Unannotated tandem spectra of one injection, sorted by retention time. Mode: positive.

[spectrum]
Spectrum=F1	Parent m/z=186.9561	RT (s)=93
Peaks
84.9604(41)
89.0376(48)
116.0489(417)
116.9722(31)
144.0443(380)
162.0542(1000)

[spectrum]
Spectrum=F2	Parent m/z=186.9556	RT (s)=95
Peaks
89.0384(47)
100.9321(40)
101.0352(34)
116.0498(542)
126.9683(49)
128.9390(43)
144.0434(670)
162.0553(1000)
170.0615(43)

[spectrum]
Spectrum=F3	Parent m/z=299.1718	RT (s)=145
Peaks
87.0428(66)
94.0650(51)
110.0973(75)
136.0833(59)
140.1052(40)
152.1065(39)
153.1013(66)
154.0987(64)
158.1161(150)
164.0823(109)
171.1119(71)
172.1086(51)
181.1079(61)
199.1175(50)
213.1340(61)
281.1642(63)
299.1712(1000)

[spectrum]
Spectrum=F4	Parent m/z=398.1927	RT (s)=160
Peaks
110.0722(58)
120.0425(58)
128.0686(50)
131.0011(50)
156.0746(65)
316.1674(175)
317.1692(75)
318.1796(62)
319.1718(91)
334.1793(257)
337.1742(89)
352.1873(1000)
353.1904(168)
354.1959(65)
398.1923(382)

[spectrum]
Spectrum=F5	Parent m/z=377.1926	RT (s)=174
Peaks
120.0773(23)
135.1167(23)
151.0522(30)
151.0730(22)
172.0885(211)
186.1031(22)
198.0648(46)
200.0809(52)
200.1268(23)
216.0743(100)
219.0914(20)
227.0730(24)
229.0865(26)
235.0974(23)
243.0880(1000)
244.0896(85)
301.1310(42)
359.1393(40)

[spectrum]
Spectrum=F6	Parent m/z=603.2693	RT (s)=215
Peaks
227.0599(270)
228.0642(23)
245.0702(478)
246.0716(47)
247.0766(16)
249.0649(12)
263.0809(633)
264.0819(51)
281.0920(47)
397.1514(11)
415.1640(1000)
416.1683(205)
417.1698(47)
419.1628(18)
433.1748(44)
434.1762(15)

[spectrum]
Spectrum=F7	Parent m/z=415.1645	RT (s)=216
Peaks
133.1025(26)
153.0204(32)
171.0330(70)
189.0439(60)
201.0427(29)
209.0476(207)
210.0486(28)
227.0585(811)
228.0632(79)
245.0705(1000)
246.0739(67)
249.0752(27)
263.0812(742)
264.0804(64)
265.0797(28)
281.0913(28)
413.2560(36)
415.1646(52)

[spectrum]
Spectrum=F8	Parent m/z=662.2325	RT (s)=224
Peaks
221.0981(11)
225.0918(24)
249.0905(31)
253.0860(28)
267.1023(234)
268.1061(39)
277.0858(18)
285.1126(31)
295.0971(1000)
296.1007(209)
297.1048(22)
313.1061(103)
314.1115(26)

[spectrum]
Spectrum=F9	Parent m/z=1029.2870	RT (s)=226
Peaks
353.0990(141)
369.0652(401)
369.1199(59)
370.0701(57)
375.0824(112)
387.0759(1000)
388.0827(267)
389.0795(84)
406.0883(64)
569.1648(55)
699.1732(981)
700.1765(294)

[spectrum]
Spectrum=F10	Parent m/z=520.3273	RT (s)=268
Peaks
107.0862(60)
133.0965(63)
161.0613(58)
245.0889(60)
321.1729(52)
349.1956(50)
456.2059(48)
517.3093(57)
518.3130(57)
520.3250(1000)

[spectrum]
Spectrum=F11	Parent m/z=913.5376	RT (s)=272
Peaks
126.0895(37)
130.0478(36)
149.0650(34)
167.0719(41)
241.1335(43)
334.2344(37)
373.1276(38)
913.5406(1000)

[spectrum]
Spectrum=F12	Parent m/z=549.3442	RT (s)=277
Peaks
123.0419(13)
137.0603(14)
149.0572(15)
164.0715(14)
285.1510(13)
299.1756(470)
300.1838(1000)
301.1870(198)
302.1907(26)
424.2597(116)
425.2671(198)
426.2670(47)
489.1623(14)
546.3457(14)
547.2199(14)
547.2841(14)
547.3420(25)
549.3425(265)

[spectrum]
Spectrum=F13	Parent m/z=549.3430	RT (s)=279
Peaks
95.0847(34)
109.0643(42)
123.0429(36)
137.0571(46)
251.0913(26)
289.1393(26)
299.1751(372)
300.1837(1000)
301.1886(202)
302.1957(33)
303.1447(31)
420.1636(29)
424.2565(99)
425.2703(172)
426.2653(72)
427.2858(27)
547.3535(78)
549.3401(348)

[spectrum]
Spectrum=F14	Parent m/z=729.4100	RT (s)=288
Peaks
195.0958(12)
269.1062(92)
270.1091(24)
275.1222(12)
287.1178(155)
288.1208(28)
305.0841(12)
305.1282(461)
306.1308(53)
307.1286(16)
309.1207(13)
323.1390(39)
351.0965(11)
499.2586(1000)
500.2628(344)
501.2608(45)
503.2530(29)
517.2708(22)

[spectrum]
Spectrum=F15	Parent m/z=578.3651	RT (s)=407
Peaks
133.0851(61)
223.1671(36)
235.1313(36)
237.1044(39)
320.2591(53)
353.2003(37)
575.8447(35)
576.3190(42)
578.3644(1000)

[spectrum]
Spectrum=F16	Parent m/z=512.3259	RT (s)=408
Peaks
89.0583(116)
123.0432(57)
189.1601(32)
193.0810(36)
195.0987(57)
197.0800(37)
209.0759(59)
211.0946(58)
251.1219(36)
253.1438(34)
255.2294(65)
312.2874(68)
475.2774(48)
477.3028(37)
489.2912(44)
509.3384(50)
510.3202(36)
512.3264(1000)

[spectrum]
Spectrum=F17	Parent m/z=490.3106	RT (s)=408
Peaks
80.0553(70)
89.0588(66)
102.0674(62)
109.1035(35)
125.0930(39)
133.0856(82)
165.0915(36)
173.1333(37)
319.1873(41)
319.2197(37)
488.3037(35)
490.3109(1000)

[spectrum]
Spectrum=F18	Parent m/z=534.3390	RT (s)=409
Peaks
89.0618(35)
164.9225(28)
177.1123(32)
239.0866(37)
413.1907(28)
531.3621(44)
532.3297(25)
534.3370(1000)

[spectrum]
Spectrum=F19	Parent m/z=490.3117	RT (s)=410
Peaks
89.0607(70)
95.0889(48)
123.0420(43)
133.0854(76)
301.1361(39)
319.2368(42)
487.3069(83)
488.3275(54)
490.3113(1000)

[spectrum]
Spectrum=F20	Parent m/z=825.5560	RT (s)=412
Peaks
137.0564(32)
825.5576(1000)

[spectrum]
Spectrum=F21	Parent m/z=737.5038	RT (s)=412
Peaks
237.1107(19)
311.1491(19)
337.2034(18)
351.1682(20)
355.1710(24)
734.3721(19)
735.4788(23)
737.5016(1000)

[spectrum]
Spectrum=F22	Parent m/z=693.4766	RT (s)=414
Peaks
121.0987(42)
123.0407(68)
288.0978(44)
319.2210(43)
380.2099(44)
690.4341(49)
691.4398(60)
691.7613(55)
693.4711(1000)

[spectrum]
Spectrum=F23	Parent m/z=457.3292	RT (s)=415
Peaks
95.0862(21)
97.0648(18)
123.0408(28)
123.0809(21)
137.0564(22)
139.0121(19)
149.0964(37)
161.0935(23)
161.1341(27)
181.0846(26)
193.0794(19)
209.0783(36)
341.2044(35)
455.2787(26)
455.3181(54)
457.3298(1000)

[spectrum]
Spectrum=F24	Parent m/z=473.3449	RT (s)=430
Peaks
95.0880(47)
97.0639(38)
107.0842(63)
123.0387(42)
142.0880(62)
154.0850(115)
195.0999(48)
197.1130(38)
209.0807(44)
237.1092(62)
305.1477(36)
373.2205(43)
471.3400(71)
473.3441(1000)

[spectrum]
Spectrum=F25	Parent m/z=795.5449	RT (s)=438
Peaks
115.0770(35)
123.0401(39)
193.0836(31)
253.1066(44)
343.2228(75)
379.1846(39)
381.1866(31)
499.2495(43)
795.5440(1000)

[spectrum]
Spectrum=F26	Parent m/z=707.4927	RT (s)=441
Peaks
123.0421(68)
381.1911(39)
707.4907(1000)

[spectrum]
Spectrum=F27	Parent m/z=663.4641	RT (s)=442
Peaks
80.9479(40)
165.1262(47)
197.0755(76)
221.1131(38)
293.1806(40)
343.2189(62)
356.2260(44)
661.3626(63)
663.4664(1000)

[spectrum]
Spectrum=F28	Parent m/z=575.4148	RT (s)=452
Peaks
123.0423(30)
181.0845(37)
193.0838(35)
223.0945(45)
295.1549(36)
317.2080(33)
573.3856(27)
575.4139(1000)

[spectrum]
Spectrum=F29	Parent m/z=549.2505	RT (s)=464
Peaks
101.0634(55)
123.0410(38)
209.0810(38)
237.1114(45)
295.1518(44)
375.1747(78)
376.1770(40)
421.2471(48)
478.2240(76)
479.2421(47)
493.2607(52)
509.2881(50)
521.2573(333)
522.2583(166)
523.2734(99)
531.2464(43)
535.2776(65)
549.2480(1000)

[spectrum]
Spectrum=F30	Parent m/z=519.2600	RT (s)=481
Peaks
237.1081(26)
251.0526(24)
295.1463(22)
307.1102(72)
363.1730(58)
364.1717(29)
449.2807(34)
462.3086(27)
517.3931(26)
519.2628(1000)

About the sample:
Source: Ceratotherium simum simum
Acquired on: maXis
Preparation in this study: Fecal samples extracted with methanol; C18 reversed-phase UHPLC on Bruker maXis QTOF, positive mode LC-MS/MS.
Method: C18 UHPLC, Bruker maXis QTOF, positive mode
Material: feces
Extract: methanol
Data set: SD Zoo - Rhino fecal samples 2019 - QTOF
